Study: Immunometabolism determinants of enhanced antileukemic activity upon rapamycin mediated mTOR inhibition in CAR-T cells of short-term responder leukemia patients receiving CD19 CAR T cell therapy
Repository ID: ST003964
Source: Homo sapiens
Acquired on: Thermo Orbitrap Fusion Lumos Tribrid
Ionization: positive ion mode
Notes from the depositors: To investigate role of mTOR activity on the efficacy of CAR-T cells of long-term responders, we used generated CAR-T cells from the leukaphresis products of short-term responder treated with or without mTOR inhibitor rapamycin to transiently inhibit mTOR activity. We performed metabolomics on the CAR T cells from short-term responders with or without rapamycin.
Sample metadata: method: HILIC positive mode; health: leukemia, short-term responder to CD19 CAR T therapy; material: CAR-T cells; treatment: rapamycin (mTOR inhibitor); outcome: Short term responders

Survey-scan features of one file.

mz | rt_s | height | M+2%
123.9643 | 45 | 6.2e5 | -
145.9792 | 45 | 3.6e5 | -
144.9753 | 45 | 3.0e5 | -
146.9734 | 45 | 1.2e5 | -
212.1282 | 46 | 1.3e5 | -
166.0975 | 46 | 7.5e5 | -
335.0107 | 47 | 1.5e5 | -
147.9774 | 47 | 1.4e5 | -
200.2373 | 47 | 1.4e5 | -
290.2692 | 47 | 1.9e5 | -
224.1758 | 47 | 1.3e5 | -
125.0597 | 47 | 1.1e5 | -
81.0447 | 48 | 7.6e5 | -
123.0804 | 48 | 6.1e5 | -
152.0473 | 48 | 1.2e5 | -
211.9932 | 48 | 3.9e5 | -
310.2014 | 48 | 2.7e5 | -
122.0812 | 48 | 1.1e5 | -
144.9906 | 49 | 2.3e5 | -
144.9933 | 49 | 1.2e5 | -
230.1400 | 50 | 3.4e5 | -
144.9753 | 50 | 2.3e5 | -
137.0961 | 50 | 1.7e5 | -
526.4311 | 50 | 1.4e5 | -
548.3271 | 50 | 1.3e5 | -
272.1858 | 50 | 1.3e5 | -
100.0757 | 50 | 8.3e5 | -
116.1070 | 50 | 3.0e5 | -
352.3210 | 50 | 2.4e5 | -
110.0212 | 50 | 1.3e5 | -
454.4254 | 51 | 2.3e5 | -
289.2569 | 51 | 4.5e5 | -
179.1180 | 51 | 2.4e5 | -
142.1227 | 52 | 1.4e5 | -
121.1012 | 52 | 2.2e5 | -
330.2639 | 52 | 2.0e5 | -
218.1541 | 52 | 1.4e5 | -
106.0862 | 54 | 3.2e5 | -
99.0441 | 54 | 1.6e5 | -
137.0652 | 54 | 1.3e5 | -
102.1316 | 54 | 1.8e5 | -
212.9914 | 54 | 1.5e5 | -
279.0933 | 55 | 2.4e5 | -
131.1624 | 55 | 1.5e5 | -
419.2348 | 56 | 4.3e5 | -
121.9661 | 57 | 1.2e6 | -
492.3235 | 57 | 1.2e6 | -
162.0087 | 57 | 2.7e5 | -
363.1721 | 57 | 2.5e5 | -
277.1910 | 57 | 1.6e5 | -
146.9871 | 57 | 1.5e5 | -
896.7683 | 57 | 4.5e5 | -
870.7530 | 57 | 3.2e5 | -
894.7528 | 57 | 2.0e5 | -
844.7372 | 57 | 1.5e5 | -
898.7834 | 58 | 6.3e5 | -
872.7688 | 58 | 2.6e5 | -
848.7683 | 58 | 2.4e5 | -
452.3947 | 58 | 1.2e5 | -
758.2213 | 58 | 8.1e5 | 49
721.5061 | 58 | 7.3e5 | -
325.3102 | 58 | 6.7e5 | -
700.6442 | 58 | 6.5e5 | -
850.2493 | 58 | 3.5e5 | -
688.5727 | 58 | 3.2e5 | -
308.0262 | 58 | 2.8e5 | -
672.6134 | 58 | 2.4e5 | -
438.3788 | 58 | 2.2e5 | -
283.1753 | 58 | 2.0e5 | -
551.5029 | 58 | 1.6e5 | -
181.0334 | 58 | 1.6e5 | -
575.5032 | 58 | 1.4e5 | -
698.4984 | 59 | 1.3e6 | -
628.5514 | 59 | 1.1e6 | -
503.1075 | 59 | 1.1e6 | 33
519.1387 | 59 | 8.9e5 | -
593.5134 | 59 | 6.1e5 | -
577.5192 | 59 | 6.0e5 | -
702.2132 | 59 | 5.9e5 | -
639.3393 | 59 | 5.3e5 | -
639.5558 | 59 | 4.7e5 | -
874.7830 | 59 | 3.4e5 | -
415.0368 | 59 | 3.4e5 | -
399.3467 | 59 | 3.4e5 | -
626.2151 | 59 | 3.3e5 | -
359.0286 | 59 | 1.9e5 | -
299.0620 | 59 | 8.7e5 | -
612.1622 | 59 | 7.4e5 | 47
281.0511 | 59 | 6.0e5 | -
429.0887 | 59 | 6.0e5 | -
322.0778 | 59 | 4.8e5 | -
552.1964 | 59 | 2.9e5 | -
704.2122 | 59 | 2.5e5 | -
701.3150 | 59 | 2.5e5 | -
521.1178 | 59 | 2.4e5 | -
339.2894 | 60 | 1.1e6 | -
248.0590 | 60 | 7.6e5 | -
629.1953 | 60 | 6.6e5 | -
653.5715 | 60 | 6.5e5 | -
641.5706 | 60 | 4.5e5 | -
681.6023 | 60 | 4.5e5 | -
391.2842 | 60 | 4.3e5 | -
776.2305 | 60 | 4.3e5 | 56
670.4679 | 60 | 3.0e5 | -
71.0345 | 60 | 2.7e5 | -
163.5821 | 60 | 2.6e5 | -
659.6001 | 60 | 2.6e5 | -
79.0417 | 60 | 1.5e5 | -
72.7046 | 61 | 1.4e6 | -
72.8148 | 61 | 9.7e5 | -
628.1952 | 61 | 7.9e5 | -
393.0864 | 61 | 7.9e5 | -
70.9242 | 61 | 7.3e5 | -
445.1200 | 61 | 5.5e5 | -
659.2870 | 61 | 5.1e5 | -
72.8161 | 61 | 4.5e5 | -
682.3631 | 61 | 3.9e5 | -
159.3255 | 61 | 3.9e5 | -
703.2135 | 61 | 3.1e5 | -
224.0631 | 61 | 2.0e5 | -
420.3323 | 61 | 1.9e5 | -
72.9263 | 61 | 1.8e5 | -
554.1755 | 61 | 7.8e5 | -
463.1309 | 61 | 2.7e5 | -
463.3322 | 61 | 2.5e5 | -
678.3311 | 61 | 2.4e5 | -
163.5859 | 61 | 2.2e5 | -
223.0638 | 62 | 1.4e6 | -
297.0827 | 62 | 6.7e5 | -
589.3273 | 62 | 3.9e5 | -
337.0237 | 62 | 2.7e5 | -
102.1299 | 62 | 2.3e5 | -
688.6083 | 62 | 8.1e5 | -
716.6395 | 62 | 5.5e5 | -
268.9233 | 62 | 3.0e5 | -
547.2688 | 62 | 3.0e5 | -
430.0886 | 62 | 2.7e5 | -
235.9131 | 62 | 2.5e5 | -
495.4046 | 62 | 2.2e5 | -
674.4622 | 63 | 1.5e6 | -
103.9553 | 63 | 1.3e6 | -
397.2009 | 63 | 1.0e6 | -
263.1279 | 63 | 9.3e5 | -
741.3998 | 63 | 8.0e5 | -
81.0447 | 63 | 7.8e5 | -
653.3000 | 63 | 7.6e5 | -
670.3270 | 63 | 6.8e5 | -
105.9536 | 63 | 6.2e5 | -
628.6022 | 63 | 5.5e5 | -
385.3465 | 63 | 5.4e5 | -
399.2508 | 63 | 5.3e5 | -
617.3679 | 63 | 5.1e5 | -
294.2065 | 63 | 5.0e5 | -
579.1669 | 63 | 3.8e5 | -
415.3419 | 63 | 3.4e5 | -
235.1483 | 63 | 3.1e5 | -
561.3058 | 63 | 2.9e5 | -
221.1173 | 63 | 2.7e5 | -
545.3100 | 63 | 2.5e5 | -
75.9273 | 63 | 2.5e5 | -
387.3107 | 63 | 2.4e5 | -
106.0862 | 63 | 2.2e5 | -
142.1226 | 63 | 1.7e5 | -
399.1930 | 64 | 1.4e6 | -
229.0038 | 64 | 1.2e6 | -
650.6433 | 64 | 1.2e6 | -
632.6326 | 64 | 1.0e6 | -
323.1854 | 64 | 9.4e5 | -
267.1228 | 64 | 9.2e5 | -
91.0541 | 64 | 8.2e5 | -
95.0852 | 64 | 7.5e5 | -
253.0207 | 64 | 6.5e5 | -
413.1960 | 64 | 6.3e5 | -
427.2353 | 64 | 6.1e5 | -
627.2842 | 64 | 5.5e5 | -
622.6128 | 64 | 5.3e5 | -
604.6029 | 64 | 4.5e5 | -
331.1460 | 64 | 4.1e5 | -
689.4256 | 64 | 4.1e5 | -
690.3080 | 64 | 4.0e5 | -
383.3307 | 64 | 3.7e5 | -
343.1302 | 64 | 3.2e5 | -
669.3312 | 64 | 2.6e5 | -
671.4144 | 64 | 2.6e5 | -
279.0933 | 64 | 1.8e5 | -
540.5341 | 64 | 1.5e6 | -
264.2686 | 64 | 1.0e6 | -
398.3416 | 64 | 9.9e5 | -
227.1643 | 64 | 9.7e5 | -
211.1692 | 64 | 9.3e5 | -
81.0697 | 64 | 9.2e5 | -
181.1588 | 64 | 7.8e5 | -
646.6128 | 64 | 6.0e5 | -
449.1489 | 64 | 5.8e5 | -
254.2114 | 64 | 5.7e5 | -
340.3576 | 64 | 5.2e5 | -
405.1590 | 64 | 4.9e5 | -
548.5403 | 64 | 4.8e5 | -
256.2271 | 64 | 4.4e5 | -
421.1177 | 64 | 4.3e5 | -
